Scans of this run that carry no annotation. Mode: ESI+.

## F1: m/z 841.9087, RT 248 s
TALL (> 50 %): 229.155	440.251. MEDIUM (15–50 %): 212.102. SHORT (≤ 15 %): 230.159	244.134	292.128	441.260	442.259	579.244	755.380.

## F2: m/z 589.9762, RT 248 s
TALL (> 50 %): 173.126	201.122	244.128. MEDIUM (15–50 %): 136.074	217.135	235.146	245.132	263.138	300.194. SHORT (≤ 15 %): 502.279.

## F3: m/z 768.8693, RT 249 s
TALL (> 50 %): 229.154. MEDIUM (15–50 %): 230.156	440.244	734.331. SHORT (≤ 15 %): 230.112	244.127	265.116	295.169	323.167	527.279.

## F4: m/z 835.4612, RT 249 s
TALL (> 50 %): 229.154	440.251. MEDIUM (15–50 %): 212.104	441.256	579.240. SHORT (≤ 15 %): 230.153	358.195	442.260	580.243	755.401.

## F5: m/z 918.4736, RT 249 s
TALL (> 50 %): 229.151	640.361	641.364. MEDIUM (15–50 %): 215.139	279.127	318.174	323.170	440.249	642.358	918.465.

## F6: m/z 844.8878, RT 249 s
TALL (> 50 %): 229.154	440.247. MEDIUM (15–50 %): 230.156	292.130	844.897. SHORT (≤ 15 %): 212.097	231.170	441.254	579.236	640.394.

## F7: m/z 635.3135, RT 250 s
TALL (> 50 %): 279.133. MEDIUM (15–50 %): 229.153. SHORT (≤ 15 %): 166.049	263.135	272.163	280.131	443.183	506.216	521.265	619.284.

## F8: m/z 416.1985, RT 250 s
TALL (> 50 %): 136.076	283.140. MEDIUM (15–50 %): 227.099	311.135. SHORT (≤ 15 %): 86.098	120.080	121.082	132.099	199.106	233.129.

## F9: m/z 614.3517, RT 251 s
TALL (> 50 %): 215.136. MEDIUM (15–50 %): 155.080	272.158. SHORT (≤ 15 %): 127.084	199.179	216.138	227.170	292.125	385.245	421.162.

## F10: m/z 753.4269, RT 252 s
TALL (> 50 %): 229.153	258.104. MEDIUM (15–50 %): 169.138	230.111	409.205	437.199	454.225	567.310	753.428. SHORT (≤ 15 %): 550.277.

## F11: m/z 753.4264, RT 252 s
TALL (> 50 %): 229.154	258.107	753.427. MEDIUM (15–50 %): 230.111	437.203	454.227	567.313	624.877	625.379. SHORT (≤ 15 %): 744.425.

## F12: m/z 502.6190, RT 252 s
TALL (> 50 %): 229.152. MEDIUM (15–50 %): 169.134	197.123	212.098	230.113	240.097	258.101	338.135. SHORT (≤ 15 %): 198.124	230.153.

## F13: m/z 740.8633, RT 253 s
TALL (> 50 %): 263.138. SHORT (≤ 15 %): 217.133	229.162	233.093	245.125	261.094	264.142	358.148	374.169	714.386.

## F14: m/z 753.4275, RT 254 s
TALL (> 50 %): 753.426. MEDIUM (15–50 %): 229.154	258.107	624.874	625.377	744.422	744.920. SHORT (≤ 15 %): 230.112	437.202	567.311.

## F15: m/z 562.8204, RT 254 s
TALL (> 50 %): 171.146	199.143	227.102	245.114	344.181. MEDIUM (15–50 %): 212.145	246.109	326.168	342.180	427.268.

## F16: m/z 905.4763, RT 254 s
TALL (> 50 %): 344.179	588.302	905.478. MEDIUM (15–50 %): 345.186	534.304	562.304	589.306	659.349. SHORT (≤ 15 %): 217.138	358.197.

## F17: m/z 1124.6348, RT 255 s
TALL (> 50 %): 1124.628. SHORT (≤ 15 %): 472.237	583.312	682.394	781.452	782.469	880.526	926.513	927.511	1084.045.

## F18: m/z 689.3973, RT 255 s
TALL (> 50 %): 229.154. MEDIUM (15–50 %): 280.164	393.252	689.400. SHORT (≤ 15 %): 230.158	326.172	421.242	439.253	478.265	686.400.

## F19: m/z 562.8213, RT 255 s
TALL (> 50 %): 199.144	245.113	344.180. MEDIUM (15–50 %): 171.150	199.106	227.102	342.179	455.265. SHORT (≤ 15 %): 229.116	326.167.

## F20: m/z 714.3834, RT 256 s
TALL (> 50 %): 322.140	647.300. MEDIUM (15–50 %): 171.148	175.105	199.143	421.209	473.202	583.321	648.304	653.395.

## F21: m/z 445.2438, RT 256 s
TALL (> 50 %): 136.077	229.152. MEDIUM (15–50 %): 217.135	235.141	236.146	245.125	286.175	383.228	399.198. SHORT (≤ 15 %): 127.084.

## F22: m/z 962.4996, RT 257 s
TALL (> 50 %): 548.272	792.393	962.499. MEDIUM (15–50 %): 326.169	549.275	570.293	740.395	793.396. SHORT (≤ 15 %): 471.225	741.393.

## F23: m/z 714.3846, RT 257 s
TALL (> 50 %): 175.108	322.144	647.307. MEDIUM (15–50 %): 171.148	199.146	205.064	583.325	648.312	653.402. SHORT (≤ 15 %): 649.306.

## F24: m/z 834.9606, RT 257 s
TALL (> 50 %): 229.153	292.128	421.172	834.957. MEDIUM (15–50 %): 440.251	562.207	617.294	730.384. SHORT (≤ 15 %): 136.076	181.098.

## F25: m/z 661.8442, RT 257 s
TALL (> 50 %): 201.121	230.114. MEDIUM (15–50 %): 173.127	245.113	300.188. SHORT (≤ 15 %): 202.122	229.155	301.194	337.224	463.242.

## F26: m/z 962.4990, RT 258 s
TALL (> 50 %): 548.271	792.394	962.499. MEDIUM (15–50 %): 326.171	471.222	549.275	570.291	740.397	741.399	793.394.

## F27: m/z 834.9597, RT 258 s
TALL (> 50 %): 834.956. MEDIUM (15–50 %): 229.151	292.127	421.168. SHORT (≤ 15 %): 422.173	440.248	624.874	689.398	730.367	731.377.

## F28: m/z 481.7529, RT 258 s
TALL (> 50 %): 120.079	223.106. MEDIUM (15–50 %): 217.131	227.101	245.126	326.169	471.220. SHORT (≤ 15 %): 143.116	171.110	268.163.

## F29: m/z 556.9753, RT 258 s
TALL (> 50 %): 229.153. MEDIUM (15–50 %): 136.075	230.155	292.129. SHORT (≤ 15 %): 169.133	181.095	197.127	275.100	421.165	422.168.

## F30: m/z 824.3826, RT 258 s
TALL (> 50 %): 229.155	440.250	491.177	562.216. MEDIUM (15–50 %): 230.156	360.193	441.253	492.180	534.214	822.439.

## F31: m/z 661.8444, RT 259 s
TALL (> 50 %): 245.112. MEDIUM (15–50 %): 201.122	230.113. SHORT (≤ 15 %): 173.125	246.115	300.189	373.172	496.314	497.315	583.322.

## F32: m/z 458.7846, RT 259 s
TALL (> 50 %): 229.154. MEDIUM (15–50 %): 251.149	365.192. SHORT (≤ 15 %): 110.071	136.075	206.128	223.155	230.158	347.187	366.195.

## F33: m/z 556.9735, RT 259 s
TALL (> 50 %): 229.153. MEDIUM (15–50 %): 136.074	181.096	292.127	421.175. SHORT (≤ 15 %): 169.135	197.128	230.157	275.100	293.131.

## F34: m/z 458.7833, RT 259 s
TALL (> 50 %): 229.154. MEDIUM (15–50 %): 365.193. SHORT (≤ 15 %): 110.070	230.159	251.151	347.182	348.186	366.192	374.223	450.285.

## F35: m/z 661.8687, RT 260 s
TALL (> 50 %): 245.112. MEDIUM (15–50 %): 246.116. SHORT (≤ 15 %): 242.150	300.190	356.154	397.244	496.314	497.308	583.326	584.324.

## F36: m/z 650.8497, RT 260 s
TALL (> 50 %): 230.112. MEDIUM (15–50 %): 201.118	231.097	244.126	300.189	337.224	365.213. SHORT (≤ 15 %): 173.124	463.255	560.318.

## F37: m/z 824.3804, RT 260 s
TALL (> 50 %): 229.155	244.127. MEDIUM (15–50 %): 360.186	440.241	491.174	562.213. SHORT (≤ 15 %): 441.251	492.171	534.224	656.327.

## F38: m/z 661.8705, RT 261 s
TALL (> 50 %): 245.112. SHORT (≤ 15 %): 101.070	231.097	242.148	246.116	300.193	397.242	496.312	497.317	583.328.

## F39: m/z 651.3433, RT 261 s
TALL (> 50 %): 231.095. MEDIUM (15–50 %): 201.119	230.111. SHORT (≤ 15 %): 173.125	229.153	232.097	300.187	365.214	595.308	609.336.

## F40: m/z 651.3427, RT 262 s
TALL (> 50 %): 231.096. MEDIUM (15–50 %): 300.188. SHORT (≤ 15 %): 201.120	229.151	230.110	337.221	365.216	463.253	595.307	609.330.

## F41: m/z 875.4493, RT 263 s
TALL (> 50 %): 244.128. SHORT (≤ 15 %): 229.156	245.130	300.191	301.191	357.211	463.255	464.256	656.324	657.324.

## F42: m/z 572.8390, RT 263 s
TALL (> 50 %): 229.154. MEDIUM (15–50 %): 244.129. SHORT (≤ 15 %): 136.079	147.076	183.146	201.120	230.116	284.137	300.187	461.283.

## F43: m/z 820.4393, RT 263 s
TALL (> 50 %): 244.128. MEDIUM (15–50 %): 245.128. SHORT (≤ 15 %): 136.074	204.087	229.156	360.170	592.345	620.344	656.331	657.328.

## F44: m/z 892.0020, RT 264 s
TALL (> 50 %): 229.154	534.253	891.996. MEDIUM (15–50 %): 258.106	405.214	530.290	843.450	889.474. SHORT (≤ 15 %): 244.129	535.260.

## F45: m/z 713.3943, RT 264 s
TALL (> 50 %): 640.363. MEDIUM (15–50 %): 187.106	211.142	231.168	323.170	392.192	410.190	639.349	641.372. SHORT (≤ 15 %): 212.145.

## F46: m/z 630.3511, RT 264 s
TALL (> 50 %): 229.152. SHORT (≤ 15 %): 150.056	187.106	199.142	215.104	227.102	230.154	249.124	475.220	583.324.

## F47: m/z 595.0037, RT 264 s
TALL (> 50 %): 229.153. MEDIUM (15–50 %): 136.075	249.160	292.128	344.162	405.205	592.312	593.332. SHORT (≤ 15 %): 258.103	277.147.

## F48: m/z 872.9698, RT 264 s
TALL (> 50 %): 244.128. MEDIUM (15–50 %): 656.326. SHORT (≤ 15 %): 244.095	245.131	300.196	357.212	463.253	657.331	707.373	708.383.

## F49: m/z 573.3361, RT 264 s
TALL (> 50 %): 229.151. MEDIUM (15–50 %): 201.122	244.128. SHORT (≤ 15 %): 129.099	173.129	229.116	230.156	245.111	300.191	413.203.

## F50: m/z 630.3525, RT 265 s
TALL (> 50 %): 229.153. MEDIUM (15–50 %): 230.156. SHORT (≤ 15 %): 187.106	215.102	583.319.

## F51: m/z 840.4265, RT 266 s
TALL (> 50 %): 229.154	350.146	513.212. MEDIUM (15–50 %): 322.149	426.197	449.216	514.212	584.282	612.278	613.282.

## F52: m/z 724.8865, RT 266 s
TALL (> 50 %): 279.134. MEDIUM (15–50 %): 280.141. SHORT (≤ 15 %): 183.148	229.154	392.188	411.209	539.257	540.243	640.353	652.337.

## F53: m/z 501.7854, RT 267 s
TALL (> 50 %): 185.164	229.154	383.228. MEDIUM (15–50 %): 136.073	155.081	213.159	217.132	230.156	245.129	286.174.

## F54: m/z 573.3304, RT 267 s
TALL (> 50 %): 229.153. MEDIUM (15–50 %): 201.121. SHORT (≤ 15 %): 132.103	229.118	230.157	244.129	251.152	300.197	479.259	573.331.

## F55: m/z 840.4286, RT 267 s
TALL (> 50 %): 229.154	350.150	513.213. MEDIUM (15–50 %): 322.155	351.155	514.219	584.284	612.280. SHORT (≤ 15 %): 585.294	613.281.

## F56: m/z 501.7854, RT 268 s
TALL (> 50 %): 185.160	229.151	383.226. MEDIUM (15–50 %): 136.075	213.159	217.134	230.156	245.124	286.174	384.232.

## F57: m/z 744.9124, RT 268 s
TALL (> 50 %): 229.152	437.201. MEDIUM (15–50 %): 230.155	409.204	441.310	550.280. SHORT (≤ 15 %): 169.136	338.130	438.205	607.310.

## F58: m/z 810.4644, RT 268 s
TALL (> 50 %): 360.192. MEDIUM (15–50 %): 361.193. SHORT (≤ 15 %): 217.118	229.158	230.111	263.135	342.241	362.194	794.270	799.924.

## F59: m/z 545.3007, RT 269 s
TALL (> 50 %): 173.126	201.121	229.152	383.224. MEDIUM (15–50 %): 286.172	300.187	384.228. SHORT (≤ 15 %): 230.154	245.124	399.198.

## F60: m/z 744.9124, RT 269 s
TALL (> 50 %): 229.152	437.199. MEDIUM (15–50 %): 338.132	409.202	550.286. SHORT (≤ 15 %): 169.131	230.154	438.203	551.287	607.304.

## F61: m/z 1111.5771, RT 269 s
TALL (> 50 %): 1111.586. SHORT (≤ 15 %): 147.071	233.164	428.268	651.323	1038.307	1075.069	1080.381	1094.522	1107.152.

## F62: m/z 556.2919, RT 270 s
TALL (> 50 %): 173.130	201.123. MEDIUM (15–50 %): 202.122	229.149	300.193	383.229. SHORT (≤ 15 %): 136.074	235.140	236.153	255.173.

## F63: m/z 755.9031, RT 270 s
TALL (> 50 %): 229.152. MEDIUM (15–50 %): 409.210	437.201	438.210	550.284	607.309. SHORT (≤ 15 %): 230.151	338.136	686.395	755.905.

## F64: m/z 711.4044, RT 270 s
TALL (> 50 %): 344.179. MEDIUM (15–50 %): 496.306	640.358. SHORT (≤ 15 %): 227.099	229.119	229.156	345.185	392.191	583.325	639.346.

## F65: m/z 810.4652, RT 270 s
TALL (> 50 %): 360.189. MEDIUM (15–50 %): 361.194. SHORT (≤ 15 %): 197.125	229.154	263.136	395.255	411.205	649.814	725.399	765.444.

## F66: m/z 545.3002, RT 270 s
TALL (> 50 %): 173.126	201.121	229.152	383.226. MEDIUM (15–50 %): 245.128	286.174	300.188	384.227. SHORT (≤ 15 %): 217.133	230.156.

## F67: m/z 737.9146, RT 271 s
TALL (> 50 %): 229.153. SHORT (≤ 15 %): 187.112	187.142	215.136	230.156	231.159	263.137	312.160	330.163	439.286.

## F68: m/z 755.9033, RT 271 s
TALL (> 50 %): 229.153. MEDIUM (15–50 %): 169.131	437.201	550.286. SHORT (≤ 15 %): 230.155	409.203	438.207	607.303	608.316	755.896.

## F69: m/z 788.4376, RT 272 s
TALL (> 50 %): 229.152. MEDIUM (15–50 %): 788.433. SHORT (≤ 15 %): 187.141	215.136	230.159	231.159	316.190	439.306	530.279	531.271.

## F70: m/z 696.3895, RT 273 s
TALL (> 50 %): 245.110. MEDIUM (15–50 %): 200.136	228.134	583.320. SHORT (≤ 15 %): 246.112	268.148	295.141	342.177	394.206	455.252.

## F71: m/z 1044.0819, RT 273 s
TALL (> 50 %): 245.111	827.424. MEDIUM (15–50 %): 828.432. SHORT (≤ 15 %): 246.115	373.167	583.322	584.320	829.446	865.468	926.493.

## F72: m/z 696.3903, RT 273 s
TALL (> 50 %): 245.112. MEDIUM (15–50 %): 200.139	583.323. SHORT (≤ 15 %): 228.130	246.114	314.192	342.177	455.263	584.324	638.355.

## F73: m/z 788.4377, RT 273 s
TALL (> 50 %): 229.152. MEDIUM (15–50 %): 187.144	215.136. SHORT (≤ 15 %): 230.154	316.183	427.256	431.210	439.288	530.279	788.436.

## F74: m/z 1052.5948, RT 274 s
TALL (> 50 %): 245.110. MEDIUM (15–50 %): 827.425	828.411. SHORT (≤ 15 %): 246.119	322.139	373.172	374.170	583.316	865.472	1044.100.

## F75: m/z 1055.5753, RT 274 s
TALL (> 50 %): 245.111. MEDIUM (15–50 %): 827.424	828.427. SHORT (≤ 15 %): 246.110	322.144	373.174	395.266	647.310	1053.519	1055.568.

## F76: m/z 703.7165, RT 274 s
TALL (> 50 %): 200.140	245.110. MEDIUM (15–50 %): 228.132	583.325. SHORT (≤ 15 %): 229.158	246.115	306.153	584.334	631.306	639.345.

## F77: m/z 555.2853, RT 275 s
TALL (> 50 %): 120.079	223.106. MEDIUM (15–50 %): 217.132	219.147	224.107	227.097	245.129	247.140	326.166	471.219.

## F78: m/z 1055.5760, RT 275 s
TALL (> 50 %): 245.111. MEDIUM (15–50 %): 588.297	827.428	828.429	1052.535	1053.546	1055.563. SHORT (≤ 15 %): 246.113	373.167	906.440.

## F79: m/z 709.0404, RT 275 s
TALL (> 50 %): 200.137. MEDIUM (15–50 %): 228.131	245.109. SHORT (≤ 15 %): 183.110	201.139	229.121	229.147	306.142	385.206	632.979.

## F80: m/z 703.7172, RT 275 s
TALL (> 50 %): 200.137	245.110. MEDIUM (15–50 %): 228.130	306.144	583.320. SHORT (≤ 15 %): 175.109	199.141	201.135	229.154	246.113.

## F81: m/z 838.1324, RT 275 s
TALL (> 50 %): 245.112. MEDIUM (15–50 %): 246.113	583.325	653.360. SHORT (≤ 15 %): 331.162	453.244	584.322	624.375	827.426	828.427.

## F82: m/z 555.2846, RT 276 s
TALL (> 50 %): 120.081	223.106. MEDIUM (15–50 %): 219.147	227.101	247.142	326.170	471.221. SHORT (≤ 15 %): 217.132	224.111	245.127.

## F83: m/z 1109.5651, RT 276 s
TALL (> 50 %): 548.271	792.399	1109.570. MEDIUM (15–50 %): 549.275	793.395	887.474. SHORT (≤ 15 %): 570.288	863.456	864.424	888.472.

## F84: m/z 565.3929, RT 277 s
TALL (> 50 %): 565.393. MEDIUM (15–50 %): 120.079	219.146. SHORT (≤ 15 %): 175.118	220.155	223.107	227.100	247.141	326.163	337.254.

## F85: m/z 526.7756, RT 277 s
TALL (> 50 %): 120.079	227.100	267.147	295.142	344.176. MEDIUM (15–50 %): 187.142	199.103	245.127	392.192	394.210.

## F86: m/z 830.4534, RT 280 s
TALL (> 50 %): 175.105	200.137	228.131	322.143	583.323	647.302. MEDIUM (15–50 %): 326.173	421.203	615.316	648.296.

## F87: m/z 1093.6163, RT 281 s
TALL (> 50 %): 344.179	926.488. MEDIUM (15–50 %): 345.180	927.481. SHORT (≤ 15 %): 325.189	355.162	472.234	584.321	927.516	928.479.

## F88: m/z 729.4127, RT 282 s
TALL (> 50 %): 200.137	344.178. MEDIUM (15–50 %): 227.101	228.132	345.182	583.317	584.328. SHORT (≤ 15 %): 242.148	296.199	342.178.

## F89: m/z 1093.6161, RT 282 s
TALL (> 50 %): 344.180	926.492. MEDIUM (15–50 %): 227.098	345.181	472.240	927.498	928.520. SHORT (≤ 15 %): 535.315	583.323	1085.716.

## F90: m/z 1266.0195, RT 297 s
TALL (> 50 %): 245.112. MEDIUM (15–50 %): 827.424. SHORT (≤ 15 %): 247.122	373.164	584.334	682.400	828.445	968.536	1185.332	1229.677.

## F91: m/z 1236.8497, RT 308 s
TALL (> 50 %): 424.303. MEDIUM (15–50 %): 425.307	813.548	814.551	830.575	831.578. SHORT (≤ 15 %): 353.245	389.265	832.583	835.530.

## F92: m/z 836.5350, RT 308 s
TALL (> 50 %): 429.260. MEDIUM (15–50 %): 430.263	447.270. SHORT (≤ 15 %): 353.247	371.258	389.270	390.272	431.268	448.275	836.539.

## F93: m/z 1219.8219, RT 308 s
TALL (> 50 %): 389.267	813.551	814.555. MEDIUM (15–50 %): 353.246	390.271. SHORT (≤ 15 %): 354.250	371.257	407.278	795.539	815.557.

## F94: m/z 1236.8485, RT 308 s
TALL (> 50 %): 424.304. MEDIUM (15–50 %): 425.307	813.551	814.554	830.577	831.581. SHORT (≤ 15 %): 353.246	389.266	407.276	835.532.

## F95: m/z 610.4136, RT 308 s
TALL (> 50 %): 353.247	389.268. MEDIUM (15–50 %): 335.236	354.251	371.256	390.271. SHORT (≤ 15 %): 245.152	271.169	336.244	372.260.

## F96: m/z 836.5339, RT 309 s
TALL (> 50 %): 429.257. MEDIUM (15–50 %): 430.262	447.268. SHORT (≤ 15 %): 353.243	354.246	371.257	389.265	431.263	448.273	836.532.

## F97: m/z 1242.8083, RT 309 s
TALL (> 50 %): 429.260	835.533	836.539. MEDIUM (15–50 %): 424.305	425.308	837.539. SHORT (≤ 15 %): 426.314	430.264	447.272	832.584.

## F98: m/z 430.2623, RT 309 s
TALL (> 50 %): 430.263. MEDIUM (15–50 %): 85.063	191.117	211.093	226.170. SHORT (≤ 15 %): 167.070	204.034	237.155	279.184	353.247.

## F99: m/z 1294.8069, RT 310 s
TALL (> 50 %): 835.530. MEDIUM (15–50 %): 836.538	837.529. SHORT (≤ 15 %): 425.311	429.260	830.585	831.580	888.532	889.538	893.492.

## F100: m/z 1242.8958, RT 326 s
TALL (> 50 %): 426.318	817.578	818.581	834.604. MEDIUM (15–50 %): 373.271	427.322	835.609. SHORT (≤ 15 %): 819.584	836.611	839.561.

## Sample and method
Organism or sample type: Mus musculus
MS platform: maXis
Study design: Fecal cultures were incubated with microbially conjugated bile acids (amino acid conjugates of Gly, Ile, Leu, Phe, Tyr) at three concentrations. Blanks, extraction blanks, no-sample wells and unexposed fecal samples serve as controls.
Preparation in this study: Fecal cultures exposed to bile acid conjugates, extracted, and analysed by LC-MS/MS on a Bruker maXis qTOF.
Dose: 5 uM
Material: fecal culture
Method: LC-MS maXis
Treatment: Gly-conjugated bile acid
Study: Fecul Cultures with Microbially Conjugated Bile Acids
Keywords: Bile acid
MassIVE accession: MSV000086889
